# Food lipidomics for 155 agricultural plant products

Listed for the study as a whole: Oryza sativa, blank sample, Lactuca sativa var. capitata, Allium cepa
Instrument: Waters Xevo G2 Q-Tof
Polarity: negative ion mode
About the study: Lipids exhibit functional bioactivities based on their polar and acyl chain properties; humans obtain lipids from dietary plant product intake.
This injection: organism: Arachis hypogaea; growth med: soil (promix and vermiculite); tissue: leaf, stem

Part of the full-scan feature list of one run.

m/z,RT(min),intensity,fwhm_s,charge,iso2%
759.4641,7.47,2.2e2,5,-,-
1067.8379,7.47,2.2e2,2,-,-
195.8085,7.49,6.3e2,4,-,-
182.8371,7.50,2.9e2,3,-,-
137.0360,7.50,2.1e2,5,-,-
142.8836,7.51,7.5e2,2,-,-
937.5358,7.51,4.2e2,3,-,-
756.4413,7.51,3.6e2,4,-,-
803.5590,7.51,3.5e2,3,-,-
148.0462,7.51,2.4e2,4,-,-
1055.7710,7.51,2.1e2,4,-,-
970.7382,7.51,2.0e2,7,-,-
1452.9860,7.52,3.0e2,8,-,-
697.4761,7.53,6.1e2,7,-,-
146.8796,7.53,2.1e2,6,-,-
857.6743,7.53,8.6e2,4,-,-
939.5399,7.53,2.5e2,6,-,-
199.8063,7.54,4.9e2,6,-,-
299.2069,7.55,7.6e2,3,-,-
944.7621,7.55,7.0e2,4,-,-
219.8495,7.56,5.9e2,3,-,-
729.4220,7.56,3.4e2,3,-,-
485.2799,7.56,2.0e2,4,-,-
195.8141,7.57,8.4e2,3,-,-
146.9657,7.57,2.8e2,2,-,-
124.0511,7.57,2.7e2,1,-,-
159.9793,7.57,2.7e2,3,-,-
615.5362,7.57,6.9e2,5,-,-
933.7382,7.57,3.3e2,2,-,-
160.8947,7.57,2.1e2,2,-,-
322.7157,7.57,4.3e2,2,-,-
221.8446,7.57,3.4e2,4,-,-
672.4764,7.58,7.6e2,3,-,-
587.5075,7.58,5.5e2,7,-,-
106.0402,7.58,4.5e2,2,-,-
320.7110,7.58,6.2e2,5,-,-
142.8810,7.58,3.8e2,4,-,-
939.5256,7.59,2.5e2,4,-,-
148.0526,7.60,3.3e2,1,-,-
1447.9589,7.60,2.1e2,3,-,-
123.0538,7.60,2.8e2,2,-,-
159.9750,7.60,2.6e2,3,-,-
162.8891,7.60,2.5e2,1,-,-
231.9342,7.60,2.2e2,4,-,-
1449.9825,7.60,2.5e2,2,-,-
101.9303,7.60,2.5e2,2,-,-
196.8815,7.61,2.6e2,2,-,-
101.9347,7.61,3.1e2,2,-,-
970.7545,7.61,2.3e2,4,-,-
937.5341,7.62,7.2e2,4,-,-
617.5461,7.62,2.3e2,2,-,-
693.4440,7.62,5.6e2,3,-,-
134.0345,7.62,3.1e2,3,-,-
945.7678,7.62,2.1e2,2,-,-
699.4993,7.63,7.0e2,5,-,-
698.4959,7.63,6.8e2,2,-,-
943.7522,7.63,5.8e2,2,-,-
696.4708,7.63,5.3e2,5,-,-
156.9787,7.63,2.7e2,2,-,-
1525.1769,7.63,2.6e2,5,-,-
674.4906,7.63,2.5e2,2,-,-
142.8837,7.63,5.1e2,2,-,-
672.6038,7.63,2.2e2,3,-,-
109.0379,7.64,5.7e2,3,-,-
938.5281,7.64,4.8e2,2,1,-
669.4520,7.64,9.2e2,13,-,-
671.5995,7.64,6.8e2,4,-,-
819.5293,7.64,5.8e2,2,-,-
938.5428,7.64,4.6e2,3,1,-
956.7493,7.64,3.3e2,3,-,-
952.5181,7.64,3.1e2,3,-,-
162.8370,7.64,2.2e2,2,-,-
299.2030,7.65,8.6e2,6,-,-
521.5308,7.65,8.3e2,2,-,-
693.4549,7.65,5.8e2,7,-,-
955.7638,7.65,5.1e2,3,1,-
159.9790,7.65,4.2e2,2,-,-
144.8809,7.65,7.6e2,2,-,-
106.0387,7.65,6.2e2,2,-,-
319.2286,7.65,2.3e2,4,-,-
945.7421,7.65,2.1e2,1,-,-
672.5861,7.66,5.4e2,2,-,-
587.5059,7.66,4.1e2,6,-,-
106.0431,7.66,2.2e2,2,-,-
148.0518,7.66,2.7e2,2,-,-
142.8803,7.67,8.7e2,2,-,-
219.8447,7.67,5.7e2,3,-,-
616.5418,7.67,3.0e2,2,-,-
937.5400,7.67,6.8e2,2,-,-
699.5078,7.67,4.2e2,2,-,-
841.6742,7.68,4.4e2,2,-,-
746.5973,7.68,4.6e2,2,-,-
134.8937,7.68,3.9e2,4,-,-
324.7096,7.68,3.1e2,2,-,-
300.2037,7.68,2.3e2,2,-,-
221.8410,7.69,4.8e2,3,-,-
142.8835,7.69,3.8e2,4,-,-
826.7167,7.69,3.0e2,3,-,-
320.7180,7.69,3.0e2,3,-,-
825.6980,7.70,4.4e2,5,-,-
